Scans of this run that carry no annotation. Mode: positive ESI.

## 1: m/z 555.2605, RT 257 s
strong (>30%): 497.168
medium (5-30%): 502.864 492.774 513.370 537.273 496.187
weak (<5%): 495.086 493.485

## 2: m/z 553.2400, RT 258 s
strong (>30%): 495.204
medium (5-30%): 544.133 481.021 465.299 466.289 535.268 493.197
weak (<5%): 467.122 544.950 494.197 472.535 505.698 506.985

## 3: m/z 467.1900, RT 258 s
strong (>30%): 467.187 435.161 333.137 389.200 379.099
medium (5-30%): 332.135 331.132 371.194 387.198 426.211 378.096 411.122 449.179 244.877
weak (<5%): 121.078 318.848 251.983 323.041 432.085 314.009 377.816 318.819

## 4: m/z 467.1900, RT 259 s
strong (>30%): 434.163 388.196 435.119 389.146
medium (5-30%): 410.093 411.077 387.357 433.171 409.141
weak (<5%): 332.142 378.047

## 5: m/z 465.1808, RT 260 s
strong (>30%): 433.189 387.209 409.168
weak (<5%): 331.136 377.158

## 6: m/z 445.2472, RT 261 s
strong (>30%): 429.163 427.212 389.107 402.357 436.880 384.923
medium (5-30%): 275.127 428.122 295.125 117.097 315.325 177.090 404.191 327.286 413.376 340.179 403.216 183.099 386.069 224.919 123.109 191.193 410.392 399.149 113.102 347.232 283.353 229.261

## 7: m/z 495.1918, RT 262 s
strong (>30%): 439.116
medium (5-30%): 369.175
weak (<5%): 439.822 195.040

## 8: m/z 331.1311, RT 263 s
strong (>30%): 275.050 175.003 231.049
medium (5-30%): 83.076 227.006 180.990 101.123
weak (<5%): 313.230

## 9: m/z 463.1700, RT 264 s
strong (>30%): 407.103
medium (5-30%): 463.166 351.040 275.009

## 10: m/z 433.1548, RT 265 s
strong (>30%): 377.106
medium (5-30%): 321.029 347.180
weak (<5%): 388.192 147.041 387.242 396.311

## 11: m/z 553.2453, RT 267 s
strong (>30%): 495.218
medium (5-30%): 544.177 465.265 544.972 466.215
weak (<5%): 535.526

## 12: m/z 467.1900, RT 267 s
strong (>30%): 435.161 333.137 389.200 379.098 332.135
medium (5-30%): 467.187 331.131 378.095 371.190 434.159 433.153 411.124 387.192 449.178 388.197 117.010
weak (<5%): 315.129 323.034 377.094 369.184 181.026 175.015 410.128 447.979 361.749

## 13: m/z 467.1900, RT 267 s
strong (>30%): 434.218 435.183 388.245 389.224
medium (5-30%): 410.171 411.146 433.319 387.310 409.198
weak (<5%): 332.180 378.148

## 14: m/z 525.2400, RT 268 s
strong (>30%): 516.195 466.124 463.388
medium (5-30%): 465.070 467.191 469.125 483.249 516.940 453.159
weak (<5%): 508.192 507.281 419.154 457.919 506.616 493.293 295.156 399.276 225.168 517.699 462.763

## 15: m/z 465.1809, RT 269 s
strong (>30%): 433.109 387.137
medium (5-30%): 409.088
weak (<5%): 331.081 377.044

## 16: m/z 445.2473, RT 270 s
strong (>30%): 427.477 403.234 428.299 429.187 307.122 387.404 409.427 436.832 313.070
medium (5-30%): 233.147 355.380 385.316 401.234 413.171 443.227 342.333 382.335 422.405 197.170

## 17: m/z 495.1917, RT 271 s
strong (>30%): 439.139
medium (5-30%): 495.198 369.175
weak (<5%): 440.115 195.085

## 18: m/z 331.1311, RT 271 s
strong (>30%): 275.084 175.028 231.069
medium (5-30%): 83.047 227.007 181.028 101.033
weak (<5%): 313.091 301.163

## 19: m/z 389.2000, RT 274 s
strong (>30%): 333.137
medium (5-30%): 332.135 389.200 175.016
weak (<5%): 277.074 276.073 232.081 177.019 176.020 233.084 231.078

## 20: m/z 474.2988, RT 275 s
strong (>30%): 387.146 457.234
medium (5-30%): 467.817 456.298 439.300 455.315 465.526 425.832
weak (<5%): 402.292 411.198 414.382 381.112 397.226 371.398 415.371 388.054 429.274 403.210 265.172 323.261 343.183 326.158 341.294 444.106 297.265 413.394 423.233 395.202

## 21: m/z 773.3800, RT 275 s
strong (>30%): 331.131 387.195
medium (5-30%): 743.305 387.138
weak (<5%): 593.295 638.628 325.347 664.212 478.924 680.702 587.621 134.854 92.047

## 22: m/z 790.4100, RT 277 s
strong (>30%): 605.257 773.473
medium (5-30%): 772.489 746.158 605.890 587.205 755.460 760.387 754.516 291.235
weak (<5%): 716.641 283.288 499.239 769.942 591.285 309.287 561.379 597.252 697.423 177.150 742.585 465.320 455.240 694.947 459.206 729.122 367.324 223.116

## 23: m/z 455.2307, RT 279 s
strong (>30%): 261.113 289.108 331.132 215.071 247.097 387.195
medium (5-30%): 243.066 187.076 233.118 307.155 335.150 243.103 133.086 159.080 267.122 209.080
weak (<5%): 173.060 123.042 244.756 261.072 103.039 296.966 351.226 371.168 275.077 386.153 99.111 233.272

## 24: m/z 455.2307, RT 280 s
strong (>30%): 381.180 427.195 335.153 362.921 387.221 437.239
medium (5-30%): 409.233 365.244 395.263 446.676 438.317 319.342 325.116
weak (<5%): 411.385 289.051 391.256 423.343 353.286 367.341 307.107 375.339 356.308 267.184 397.367 349.061 209.245 399.349 377.247

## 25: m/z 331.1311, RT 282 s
strong (>30%): 275.054 175.027 231.076
medium (5-30%): 83.070 227.034 181.070 313.103
weak (<5%): 101.077

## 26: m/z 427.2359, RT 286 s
strong (>30%): 334.076 409.271
medium (5-30%): 334.723 410.368 315.235 185.092 367.220 203.178 269.158 395.310
weak (<5%): 381.255 297.203 295.121 418.274 369.228 339.185 325.301 365.336 385.252 129.023 391.344 313.265 335.368 353.128

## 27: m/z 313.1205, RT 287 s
strong (>30%): 257.032 83.070
medium (5-30%): 175.022 295.162 138.108 227.001
weak (<5%): 253.193 267.193 283.040 231.083 271.163 239.112 225.211

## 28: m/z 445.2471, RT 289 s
strong (>30%): 427.181 389.116 429.206 428.296 385.090 387.279
medium (5-30%): 333.295 117.075 409.305 382.125 413.149 374.258 417.362 273.242 297.009 399.396 239.126 341.073 210.975 305.251 237.244 202.981 410.220 372.791 422.492 287.299 325.279 265.188

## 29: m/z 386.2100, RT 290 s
strong (>30%): 369.174
medium (5-30%): 368.417 314.201 326.210 354.387
weak (<5%): 327.005 331.207 313.217 169.215 251.030 351.253

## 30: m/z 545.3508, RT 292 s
strong (>30%): 488.160 478.272 485.092 527.318
medium (5-30%): 503.120 495.490 528.300 452.548 489.089 487.199 486.107 371.170 457.279 482.658 387.168 444.794 451.546 515.068 437.213 472.846 474.974 479.112 423.208 497.081 509.334 377.242 345.123 291.085

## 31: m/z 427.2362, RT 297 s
strong (>30%): 334.049
medium (5-30%): 334.677 315.213 409.235 410.207 297.239 418.478 185.223 367.234
weak (<5%): 269.259 339.303 203.110

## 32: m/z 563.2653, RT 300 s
strong (>30%): 507.248
medium (5-30%): 545.330 470.733 503.170 505.380 546.295 554.175 544.526 461.790 506.589 491.060
weak (<5%): 519.220 554.906 387.073 517.418 463.004 534.345 471.397 357.073 365.225 489.275 504.337 496.255 433.097 465.124 369.203 422.713 488.379

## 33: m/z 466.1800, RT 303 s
strong (>30%): 184.074 104.107
medium (5-30%): 393.088 448.283
weak (<5%): 283.228 449.150 337.025 258.111

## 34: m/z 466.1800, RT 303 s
strong (>30%): 449.157 448.323
medium (5-30%): 184.067 104.109
weak (<5%): 433.241

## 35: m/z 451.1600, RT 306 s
strong (>30%): 331.132 395.103 387.195 433.155 377.093 451.163
medium (5-30%): 165.032 339.040 260.993 369.184 231.079 321.030 175.016 262.998 261.997 313.121
weak (<5%): 394.091 117.010 275.069 338.028 135.021 147.021 181.027

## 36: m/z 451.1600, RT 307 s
strong (>30%): 395.108 387.204 433.143 394.178
medium (5-30%): 393.126
weak (<5%): 331.149

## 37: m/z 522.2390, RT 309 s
strong (>30%): 422.063 449.132 422.825
medium (5-30%): 505.261 513.829 476.367 504.344 466.267
weak (<5%): 463.203 487.270 361.775 456.121 435.433 399.104 481.056 462.232 460.953 221.138 464.284 443.654

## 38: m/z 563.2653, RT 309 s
strong (>30%): 507.185 544.979 497.351 503.333
medium (5-30%): 545.750 472.047 504.467 554.318 471.224 475.236 433.139 546.368 513.106 491.294 459.073 505.311 557.032 502.561 492.768 527.380 454.414 400.661 444.150 555.034 547.217 489.160 496.238 221.209

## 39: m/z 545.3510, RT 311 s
strong (>30%): 478.372
medium (5-30%): 536.376 537.015 527.349 539.696 479.263 463.369 545.346
weak (<5%): 472.504 366.349 498.736 444.742 533.828 485.387

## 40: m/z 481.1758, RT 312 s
strong (>30%): 425.114 195.042 481.177
medium (5-30%): 245.095 369.051 181.027 369.184 313.121 165.032 189.032
weak (<5%): 283.110

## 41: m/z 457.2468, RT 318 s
strong (>30%): 390.238
medium (5-30%): 439.255 399.676 397.154 391.078
weak (<5%): 357.294 440.299 410.406 369.189 413.289 421.171 375.025 325.181 372.082 358.256 398.480

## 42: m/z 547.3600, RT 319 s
strong (>30%): 529.388 530.445 487.188 541.055
medium (5-30%): 538.364 421.201 489.132 498.864 446.857 503.288 488.227 485.395 458.423 481.385 457.363 247.000 511.407 475.337 484.380 459.379 479.903 491.245 402.653 291.313 473.339 480.689 515.291
weak (<5%): 501.245

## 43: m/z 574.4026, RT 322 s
strong (>30%): 507.546 565.216 557.218 556.169
medium (5-30%): 565.865 539.348 473.669 527.527 512.009 479.024 501.690 514.220 564.156 487.393 321.987 480.762 474.415 488.429 497.411 343.956 508.460 365.993
weak (<5%): 481.394 503.154 483.298 568.042 470.560 490.677

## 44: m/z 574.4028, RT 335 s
strong (>30%): 481.055 524.645 556.404
medium (5-30%): 557.308 416.319 481.911 520.573 565.263 474.035 487.682 415.296 539.291 555.154 512.278 517.885 472.547 396.177 381.257 514.187 566.146 417.298 411.678 559.455 251.801 473.270 516.286 502.259
weak (<5%): 458.910

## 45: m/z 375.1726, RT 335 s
strong (>30%): 319.111 263.048 375.174

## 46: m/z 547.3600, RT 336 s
strong (>30%): 530.357 538.201 529.298 487.304 447.533
medium (5-30%): 488.303 538.876 475.394 503.231 491.227 497.510 431.183 459.367 417.342 359.030 457.527 467.486 511.662 453.324 512.367 177.125
weak (<5%): 306.074 489.073 501.232 513.480 415.319 341.212 432.004

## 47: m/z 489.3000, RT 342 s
strong (>30%): 377.180 376.176
medium (5-30%): 433.243 321.117 320.112 375.176
weak (<5%): 432.240 319.109 114.991 199.079 133.924 328.146 148.046 102.874 416.184 255.211 276.121

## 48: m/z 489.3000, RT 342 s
strong (>30%): 433.235 432.285
medium (5-30%): 377.217 376.218 431.353

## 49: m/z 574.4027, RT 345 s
strong (>30%): 556.408 557.413 524.746 520.464
medium (5-30%): 455.710 366.659 488.228 507.588 381.441 502.657
weak (<5%): 555.442 396.269 444.662 412.113 199.073 469.337 410.449 458.712 497.498 487.019 251.909 521.290 511.343 425.513 467.056 411.364 285.732 548.464

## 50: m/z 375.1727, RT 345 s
strong (>30%): 319.110 375.173 263.048

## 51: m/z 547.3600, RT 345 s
strong (>30%): 538.263
medium (5-30%): 538.911 487.264 530.400 529.339 475.220
weak (<5%): 488.352

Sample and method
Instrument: LTQ Velos ETD
Run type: pooled QC
Method: LC-MS/MS lipidomics, positive mode
Title: Undiagnosed Disease Network Study Results, CSF lipidomics and metabolomics
